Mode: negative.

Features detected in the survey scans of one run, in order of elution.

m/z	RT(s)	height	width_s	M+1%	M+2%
273.804	698	8.1e0	4	-	-
127.875	699	6.1e0	4	-	-
144.929	699	3.9e1	4	-	-
188.863	700	9.7e0	4	-	-
517.138	700	5.2e0	9	-	-
272.788	701	2.2e1	4	-	-
134.991	701	1.1e1	12	-	-
178.984	701	9.9e0	5	-	-
187.847	701	7.1e0	4	-	-
130.895	701	5.1e0	4	-	-
110.950	701	5.1e0	3	-	-
162.984	702	1.6e1	6	-	-
173.877	702	1.6e1	5	-	-
311.170	702	1.1e1	5	-	-
505.250	702	9.1e0	4	-	-
144.926	703	3.5e1	4	-	-
297.155	703	2.5e1	8	-	-
113.926	703	8.1e0	4	-	-
137.012	703	3.3e1	13	-	-
126.934	703	7.8e0	7	-	-
129.945	703	6.1e0	5	-	-
112.989	705	1.3e1	9	-	-
135.905	706	7.1e0	3	-	-
118.933	706	1.7e1	8	-	-
188.863	706	6.1e0	3	-	-
146.942	707	1.8e1	16	-	-
178.988	707	9.4e0	3	-	-
262.857	707	7.1e0	4	-	-
134.898	707	2.3e1	14	-	-
145.930	707	1.5e1	4	-	-
135.894	708	6.7e0	5	-	-
170.873	709	7.1e0	5	-	-
113.928	709	1.1e1	6	-	-
699.424	709	7.1e0	6	-	-
172.867	710	2.1e1	9	-	-
265.156	711	3.1e1	6	-	-
162.982	711	1.5e1	5	-	-
187.855	711	1.1e1	10	-	-
114.939	712	1.9e1	14	-	-
200.861	712	1.6e1	9	-	-
429.793	712	6.1e0	5	-	-
265.151	712	3.0e1	6	-	-
103.923	713	1.4e1	4	-	-
144.926	714	3.4e1	9	-	-
101.940	714	1.6e1	3	-	-
125.875	714	7.1e0	4	-	-
128.932	715	8.2e0	9	-	-
187.979	715	5.5e0	8	-	-
114.939	716	2.8e1	8	-	-
621.443	717	9.1e0	5	-	-
187.987	717	6.1e0	4	-	-
145.932	717	1.5e1	14	-	-
103.926	717	7.4e0	3	-	-
188.850	717	6.2e0	8	-	-
172.870	718	2.2e1	8	-	-
485.286	718	1.8e1	4	-	-
206.980	719	2.1e1	10	-	-
112.988	719	1.2e1	5	-	-
457.800	719	5.4e0	5	-	-
145.928	720	1.3e1	5	-	-
127.937	720	9.5e0	5	-	-
137.012	720	3.5e1	51	-	-
174.871	720	1.9e1	17	-	-
135.905	720	1.0e1	3	-	-
272.794	721	1.6e1	2	-	-
146.940	722	2.4e1	5	-	-
311.174	722	1.6e1	4	-	-
125.932	723	3.9e1	68	-	-
134.897	723	2.4e1	8	-	-
162.986	723	1.7e1	6	-	-
178.984	724	9.6e0	7	-	-
146.937	725	1.6e1	5	-	-
485.276	725	2.1e1	6	-	-
272.791	725	1.3e1	3	-	-
109.940	725	6.4e0	8	-	-
114.936	726	2.0e1	10	-	-
162.990	726	1.5e1	7	-	-
189.864	726	1.0e1	4	-	-
103.921	726	7.1e0	5	-	-
217.866	727	9.1e0	8	-	-
113.928	728	7.1e0	4	-	-
683.467	728	6.3e0	11	-	-
129.941	728	6.1e0	7	-	-
119.913	728	5.1e0	5	-	-
135.898	728	9.1e0	6	-	-
118.996	728	8.1e0	6	-	-
188.860	728	6.1e0	4	-	-
113.932	729	7.6e0	5	-	-
697.477	729	6.1e0	9	-	-
102.948	729	3.0e1	10	-	-
118.930	729	1.6e1	7	-	-
161.901	729	6.1e0	3	-	-
401.802	730	6.0e0	5	-	-
485.286	731	2.5e1	7	-	-
126.935	731	1.3e1	3	-	-
199.863	731	1.8e1	5	-	-
146.941	731	1.4e1	6	-	-
405.277	731	1.0e1	7	-	-
713.173	731	6.1e0	6	-	-
199.858	732	2.3e1	8	-	-
